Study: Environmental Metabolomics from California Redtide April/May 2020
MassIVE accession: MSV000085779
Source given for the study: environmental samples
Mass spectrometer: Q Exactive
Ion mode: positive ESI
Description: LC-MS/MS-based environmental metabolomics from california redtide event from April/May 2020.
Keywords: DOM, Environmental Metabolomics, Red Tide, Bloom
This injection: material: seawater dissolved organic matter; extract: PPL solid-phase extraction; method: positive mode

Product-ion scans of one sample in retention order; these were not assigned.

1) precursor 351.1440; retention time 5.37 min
(95.050;21), (105.070;18), (109.065;34), (109.102;19), (119.086;22), (123.081;22), (133.101;19), (135.081;19), (145.101;18), (157.101;20), (159.117;22), (161.096;20), (165.127;19), (171.117;23), (173.096;18), (175.112;18), (189.091;17), (199.112;19), (213.127;18), (217.122;20), (227.107;22), (227.143;18), (241.122;23), (245.115;21), (259.133;24), (269.118;17), (269.154;23), (273.148;17), (287.128;34), (287.164;29), (305.139;25), (315.123;22), (315.159;33), (333.134;38), (333.170;40), (351.142;100)

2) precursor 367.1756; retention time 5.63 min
(93.070;18), (95.050;17), (95.086;17), (97.065;17), (107.086;22), (109.065;22), (119.086;17), (121.065;17), (121.101;18), (123.081;22), (133.101;20), (135.081;17), (145.101;22), (157.102;18), (159.117;19), (161.096;19), (171.117;18), (203.107;17), (215.107;17), (217.122;18), (229.122;23), (243.138;23), (257.153;18), (261.149;17), (271.134;23), (285.149;24), (289.144;19), (303.124;17), (303.160;32), (313.144;17), (331.155;39), (332.156;17), (349.127;22), (349.165;41), (350.166;19), (367.173;100)

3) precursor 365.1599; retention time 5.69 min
(93.070;15), (95.050;14), (97.065;15), (105.070;14), (107.086;19), (109.065;18), (121.101;14), (123.081;15), (133.101;15), (135.081;17), (145.101;18), (157.101;20), (159.117;16), (161.096;15), (171.116;20), (173.096;14), (181.122;24), (199.112;18), (213.127;18), (241.122;21), (245.117;15), (255.138;23), (257.153;14), (259.132;15), (269.118;17), (273.149;17), (283.133;20), (287.128;20), (301.144;32), (301.180;19), (319.154;26), (329.138;25), (329.175;27), (347.149;45), (347.186;28), (365.158;100)

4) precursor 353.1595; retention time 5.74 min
(93.070;23), (97.065;22), (105.070;22), (107.086;28), (109.065;31), (119.086;23), (123.081;34), (135.080;24), (145.101;27), (151.075;22), (157.101;24), (159.117;29), (161.096;26), (171.117;25), (173.096;25), (175.112;24), (187.112;26), (201.127;25), (215.106;25), (229.122;39), (233.117;22), (243.138;37), (247.133;24), (257.117;30), (261.149;23), (271.133;37), (275.128;37), (289.144;48), (293.139;24), (307.154;32), (317.138;50), (317.175;25), (335.149;67), (335.185;25), (336.150;22), (353.157;100)

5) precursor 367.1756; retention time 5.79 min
(93.070;15), (95.050;15), (95.086;20), (105.070;17), (107.086;19), (109.065;20), (114.092;34), (119.086;19), (121.065;15), (123.081;20), (131.118;36), (135.080;18), (145.101;17), (147.081;14), (157.101;16), (159.117;18), (173.096;16), (177.091;15), (187.111;17), (201.128;14), (215.107;17), (229.122;19), (243.138;22), (257.154;17), (271.133;16), (285.149;24), (289.144;15), (303.123;15), (303.160;32), (307.155;14), (321.170;16), (331.155;30), (332.155;16), (349.165;36), (350.166;16), (367.173;100)

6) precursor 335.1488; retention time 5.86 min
(93.070;10), (95.086;9), (105.070;11), (107.086;14), (109.065;12), (119.086;16), (121.102;10), (123.081;10), (143.086;13), (145.101;12), (147.080;10), (157.101;13), (159.117;15), (161.096;10), (171.117;16), (173.096;12), (187.112;13), (197.132;10), (201.127;10), (211.112;10), (215.106;13), (225.128;10), (227.143;9), (229.122;17), (243.137;17), (257.120;13), (271.133;23), (271.169;13), (275.129;13), (289.144;22), (299.128;14), (299.164;14), (303.132;12), (317.139;33), (317.175;23), (335.148;100)

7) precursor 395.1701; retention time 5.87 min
(93.071;26), (95.050;26), (95.086;22), (105.070;23), (107.086;26), (109.065;26), (119.086;33), (123.081;28), (133.101;27), (145.101;28), (157.102;23), (161.096;22), (171.117;26), (173.096;21), (187.112;24), (189.092;23), (201.091;23), (215.107;23), (229.122;30), (243.138;24), (257.116;25), (257.154;22), (271.133;30), (285.149;29), (299.128;26), (313.144;34), (317.139;23), (331.154;50), (335.148;22), (349.166;29), (359.147;38), (359.182;23), (363.152;32), (377.158;57), (378.157;24), (395.168;100)

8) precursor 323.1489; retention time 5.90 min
(95.050;12), (95.086;12), (105.070;14), (107.086;18), (109.065;19), (119.086;16), (121.101;15), (123.081;15), (133.101;14), (135.081;13), (145.101;17), (151.076;14), (157.101;14), (159.117;14), (161.096;12), (171.117;17), (173.096;12), (175.112;13), (189.091;12), (189.127;14), (199.112;14), (203.106;17), (213.127;12), (217.122;20), (227.107;12), (231.137;18), (245.117;20), (259.133;28), (259.169;16), (263.126;14), (277.144;21), (287.128;19), (287.164;21), (305.139;35), (305.175;26), (323.147;100)

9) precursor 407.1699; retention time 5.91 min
(81.071;12), (95.050;14), (95.086;13), (105.070;11), (107.086;14), (109.065;15), (119.086;13), (123.081;16), (135.081;14), (145.101;14), (147.081;14), (157.101;14), (161.096;14), (171.117;14), (173.096;15), (199.111;12), (227.107;11), (241.123;15), (255.139;13), (269.151;11), (283.133;14), (297.149;14), (301.144;12), (311.128;12), (325.144;14), (329.139;13), (343.154;19), (343.192;11), (347.150;13), (361.165;14), (371.144;15), (371.189;18), (375.144;11), (389.160;29), (389.198;22), (407.168;100)

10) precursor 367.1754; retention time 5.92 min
(93.070;24), (95.050;23), (95.086;27), (97.065;22), (105.070;22), (107.086;23), (109.065;29), (119.086;27), (121.101;22), (123.081;30), (133.101;29), (135.080;28), (145.101;28), (157.101;27), (159.117;27), (161.096;26), (171.117;24), (173.096;22), (187.112;28), (201.127;27), (229.122;33), (243.101;21), (243.138;31), (257.153;25), (261.148;21), (271.133;22), (285.149;31), (289.144;27), (303.160;47), (313.144;21), (321.170;22), (331.155;39), (332.156;25), (349.165;52), (350.165;27), (367.173;100)

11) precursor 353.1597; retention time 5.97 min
(93.070;27), (95.050;28), (97.065;27), (105.070;29), (107.086;39), (109.065;36), (119.086;35), (121.101;31), (123.081;39), (133.101;34), (145.101;37), (149.096;29), (151.076;27), (157.101;30), (159.117;34), (161.096;33), (171.117;30), (173.096;29), (187.112;37), (201.128;30), (205.122;28), (215.107;30), (229.122;49), (243.138;37), (247.133;37), (257.117;37), (271.133;40), (275.128;53), (289.144;75), (307.155;35), (317.138;73), (317.175;32), (335.149;89), (335.186;34), (336.151;30), (353.158;100)

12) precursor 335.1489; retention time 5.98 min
(93.070;12), (95.050;10), (107.086;13), (109.065;11), (119.086;17), (121.101;14), (123.081;12), (135.081;12), (143.086;18), (145.101;18), (157.101;17), (159.117;19), (169.101;10), (171.117;22), (173.096;14), (183.117;11), (185.133;13), (187.112;11), (201.128;12), (211.111;12), (215.107;14), (225.127;11), (229.122;21), (243.138;21), (257.116;12), (271.133;23), (271.169;17), (275.130;15), (285.124;30), (289.144;26), (299.128;16), (299.165;17), (303.133;22), (317.139;36), (317.175;25), (335.148;100)

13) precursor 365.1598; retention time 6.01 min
(93.070;17), (107.086;19), (109.065;18), (119.086;18), (121.101;16), (123.081;18), (133.101;16), (135.081;17), (145.101;18), (149.096;17), (157.101;21), (163.112;17), (171.117;21), (173.096;17), (175.112;17), (181.122;21), (199.112;17), (213.127;16), (227.107;16), (241.122;22), (255.138;20), (259.133;19), (273.149;19), (283.133;19), (283.169;18), (287.128;19), (301.144;36), (301.180;20), (305.139;17), (311.164;17), (319.154;28), (329.138;23), (329.175;36), (347.149;45), (347.186;35), (365.158;100)

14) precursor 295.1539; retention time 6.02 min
(97.065;10), (105.070;10), (107.086;13), (109.065;16), (119.086;16), (121.065;9), (121.101;10), (123.081;23), (133.101;15), (135.081;12), (137.096;9), (145.101;11), (147.081;12), (147.117;10), (149.096;11), (151.075;10), (157.101;13), (159.117;12), (161.096;15), (171.117;13), (173.096;11), (173.132;10), (175.075;11), (175.112;18), (189.091;11), (189.127;17), (191.107;10), (199.112;11), (203.106;14), (217.122;23), (231.138;25), (235.132;22), (249.148;16), (259.133;19), (277.144;33), (295.153;100)

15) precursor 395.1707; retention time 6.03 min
(95.086;31), (97.065;27), (107.086;37), (109.065;30), (119.086;27), (123.081;37), (145.101;29), (150.091;41), (157.101;33), (161.096;28), (171.117;25), (173.096;29), (177.091;39), (187.111;25), (189.091;26), (201.128;23), (203.106;25), (215.106;27), (225.128;24), (229.122;35), (243.138;25), (257.117;26), (257.154;25), (271.133;39), (285.149;39), (299.129;32), (313.144;30), (317.140;25), (331.155;46), (349.165;29), (359.149;42), (359.186;28), (377.156;56), (377.198;28), (378.157;33), (395.167;100)

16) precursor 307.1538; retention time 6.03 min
(83.050;7), (95.086;8), (105.070;8), (107.086;9), (109.065;9), (119.086;10), (121.101;8), (123.081;9), (131.086;8), (133.102;9), (135.081;8), (143.086;8), (145.101;9), (152.071;8), (157.101;9), (159.117;11), (161.096;9), (171.116;7), (173.096;10), (173.132;8), (187.112;12), (201.127;15), (205.122;7), (215.106;8), (215.143;9), (229.121;11), (232.133;7), (243.138;16), (247.131;10), (261.149;15), (271.133;9), (271.169;8), (289.108;7), (289.144;25), (289.180;14), (307.152;100)

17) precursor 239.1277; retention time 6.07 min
(85.029;53), (93.070;30), (95.086;46), (97.065;32), (105.070;19), (107.086;53), (109.065;29), (109.101;26), (111.044;35), (111.081;19), (113.060;18), (119.086;27), (121.065;24), (121.101;43), (123.081;100), (125.096;65), (133.101;33), (135.080;20), (137.096;74), (139.075;32), (147.117;18), (151.112;20), (153.091;21), (161.096;54), (163.075;29), (163.112;50), (165.091;20), (175.112;30), (179.107;73), (181.086;20), (193.122;40), (197.117;21), (203.107;34), (221.117;81), (221.152;22), (239.127;89)

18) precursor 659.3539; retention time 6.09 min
(81.070;1), (83.050;1), (86.097;1), (87.045;1), (89.060;1), (91.055;1), (93.070;1), (95.049;1), (99.045;1), (105.071;1), (109.065;1), (111.081;1), (119.085;1), (123.081;1), (124.076;1), (133.065;1), (133.086;1), (133.102;1), (135.068;3), (135.080;1), (137.060;1), (149.096;1), (167.108;1), (176.107;42), (177.115;10), (183.119;1), (188.107;1), (190.123;1), (191.107;1), (206.117;14), (216.102;1), (234.112;3), (284.135;1), (467.273;1), (585.354;27), (659.354;100)

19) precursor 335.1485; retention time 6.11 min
(93.070;11), (105.070;12), (107.086;11), (109.065;12), (119.086;12), (123.081;11), (131.086;11), (135.080;10), (143.086;12), (145.101;13), (147.080;10), (157.101;13), (159.117;14), (171.117;14), (173.096;12), (173.133;10), (183.117;10), (187.112;12), (197.133;11), (201.127;11), (215.107;10), (215.143;11), (229.122;15), (243.138;16), (257.118;13), (257.153;10), (271.134;20), (271.170;16), (275.129;17), (289.144;26), (299.129;16), (299.165;17), (303.131;11), (317.139;31), (317.175;25), (335.148;100)

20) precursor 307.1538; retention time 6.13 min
(95.086;9), (97.065;8), (101.060;7), (105.070;8), (107.086;8), (109.065;9), (119.086;10), (123.081;9), (131.086;7), (133.101;7), (135.081;8), (145.101;12), (157.101;9), (159.117;12), (161.096;9), (171.117;8), (173.096;11), (173.132;10), (175.112;7), (187.112;11), (201.127;13), (205.122;7), (215.107;7), (215.143;7), (219.137;10), (229.121;10), (243.138;15), (247.130;10), (261.149;18), (271.134;9), (271.170;9), (275.101;9), (289.109;7), (289.144;21), (289.181;16), (307.153;100)

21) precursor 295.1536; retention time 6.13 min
(93.070;7), (95.086;9), (105.070;8), (107.086;13), (109.065;11), (119.086;13), (121.065;9), (121.101;11), (123.081;17), (133.101;10), (135.081;9), (137.096;8), (145.101;10), (147.117;9), (149.096;9), (151.075;8), (157.101;9), (159.117;9), (161.096;11), (163.075;8), (171.117;11), (173.133;7), (175.112;12), (177.091;8), (189.091;9), (189.127;12), (199.111;7), (203.107;10), (217.122;18), (231.138;18), (235.096;8), (235.131;19), (249.148;14), (259.134;14), (277.144;24), (295.152;100)

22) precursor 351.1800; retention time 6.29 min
(93.070;15), (95.050;19), (95.086;17), (107.086;22), (109.065;26), (109.102;19), (119.086;22), (121.102;14), (123.081;22), (133.101;20), (135.081;16), (145.101;19), (157.101;18), (159.117;18), (161.096;18), (171.117;20), (175.112;15), (185.133;15), (203.107;15), (213.128;16), (227.143;16), (231.138;15), (245.092;26), (245.153;15), (255.138;16), (259.132;15), (269.154;16), (273.149;20), (287.165;28), (305.139;18), (305.175;21), (315.160;31), (333.133;17), (333.170;38), (333.207;15), (351.179;100)

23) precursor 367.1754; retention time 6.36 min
(95.050;31), (95.086;30), (97.065;31), (107.086;41), (109.065;37), (109.101;31), (117.091;100), (119.086;38), (121.102;29), (123.081;52), (133.101;33), (135.080;31), (145.101;42), (147.117;29), (149.096;33), (157.101;30), (159.117;36), (171.117;29), (173.096;30), (175.112;29), (187.112;33), (215.108;32), (229.122;36), (243.138;48), (257.154;34), (261.149;31), (271.133;39), (285.149;41), (289.144;40), (303.159;57), (321.170;30), (331.153;58), (331.191;29), (349.165;74), (350.166;31), (367.173;98)

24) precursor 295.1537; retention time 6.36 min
(81.071;14), (95.086;14), (97.065;15), (105.070;13), (107.086;18), (109.065;20), (109.102;12), (115.076;18), (119.086;17), (121.101;14), (123.081;28), (133.101;17), (135.081;13), (137.096;14), (139.075;12), (145.101;14), (147.117;12), (149.096;14), (151.075;12), (157.101;13), (159.117;13), (161.096;13), (171.117;16), (173.133;12), (175.112;18), (177.091;12), (179.106;15), (189.127;19), (203.107;13), (217.122;25), (231.138;26), (235.132;21), (249.148;21), (259.135;17), (277.144;36), (295.153;100)

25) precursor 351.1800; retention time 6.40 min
(93.070;14), (95.050;17), (95.086;14), (107.086;17), (109.065;19), (109.102;15), (119.086;18), (121.101;14), (123.081;19), (133.101;18), (135.080;14), (145.101;16), (157.101;16), (159.117;18), (161.096;14), (171.117;16), (173.096;17), (175.112;13), (185.133;14), (199.112;15), (213.127;15), (217.122;14), (227.143;14), (231.138;13), (245.154;16), (259.132;13), (269.154;18), (273.149;18), (287.165;26), (291.160;15), (305.139;18), (305.175;16), (315.159;26), (333.133;14), (333.170;40), (351.179;100)

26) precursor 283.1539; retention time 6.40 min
(93.070;41), (95.086;44), (97.065;71), (107.086;68), (109.065;43), (111.081;40), (113.060;58), (119.086;50), (121.101;54), (123.081;77), (133.101;43), (135.081;39), (137.096;42), (139.075;45), (145.101;37), (149.096;37), (159.117;54), (161.096;32), (163.075;36), (163.112;48), (177.127;54), (179.107;34), (181.086;69), (185.081;99), (187.112;37), (191.107;38), (205.122;77), (207.102;34), (219.138;59), (223.132;76), (225.112;51), (233.117;36), (237.147;37), (247.133;64), (265.144;100), (283.151;66)

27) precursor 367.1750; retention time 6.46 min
(81.070;28), (93.070;29), (95.050;31), (95.086;34), (97.065;30), (105.070;31), (107.086;42), (109.065;40), (117.091;39), (119.086;41), (121.101;32), (123.081;46), (133.101;34), (135.080;36), (145.101;30), (151.075;27), (157.101;32), (159.117;44), (161.096;32), (173.096;31), (201.127;28), (215.107;32), (217.123;30), (229.122;34), (243.138;46), (257.154;34), (271.133;43), (285.149;39), (289.144;39), (303.159;49), (321.170;33), (331.154;63), (332.156;30), (349.165;66), (350.166;39), (367.173;100)

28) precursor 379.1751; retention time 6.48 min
(83.050;14), (93.070;16), (95.050;16), (95.086;18), (105.070;17), (107.086;22), (109.065;17), (119.086;15), (121.101;16), (123.081;17), (133.102;15), (135.081;17), (145.101;16), (157.101;19), (159.117;16), (161.096;16), (163.112;16), (171.117;19), (173.096;14), (185.132;14), (199.112;17), (203.107;15), (213.127;17), (241.123;17), (255.138;24), (269.153;18), (273.149;17), (283.133;24), (297.148;26), (301.143;22), (315.159;30), (333.170;22), (343.154;30), (361.164;48), (361.243;21), (379.173;100)

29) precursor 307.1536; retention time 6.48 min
(81.071;11), (93.070;10), (95.086;15), (107.086;13), (109.065;12), (109.102;10), (119.086;11), (121.101;12), (123.081;10), (133.101;9), (135.081;9), (145.101;11), (149.096;13), (151.075;9), (159.080;8), (159.117;13), (161.096;9), (171.117;10), (173.096;11), (173.132;9), (183.117;8), (187.112;14), (201.127;15), (205.122;8), (215.107;9), (219.137;12), (229.122;13), (231.138;8), (243.138;20), (247.132;11), (261.149;19), (271.134;10), (271.170;12), (289.144;26), (289.180;18), (307.153;100)

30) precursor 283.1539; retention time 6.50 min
(89.060;42), (95.086;51), (97.065;54), (107.086;88), (109.065;50), (109.102;47), (111.081;48), (113.060;53), (119.086;49), (121.101;46), (123.081;87), (125.096;64), (135.117;36), (137.096;55), (139.075;53), (145.101;44), (149.096;42), (159.117;53), (163.112;56), (165.091;36), (177.128;46), (179.107;34), (181.086;70), (181.122;40), (187.112;40), (191.106;39), (205.122;73), (207.102;38), (219.138;66), (223.132;99), (225.112;62), (233.117;35), (247.133;54), (251.128;48), (265.144;100), (283.150;61)
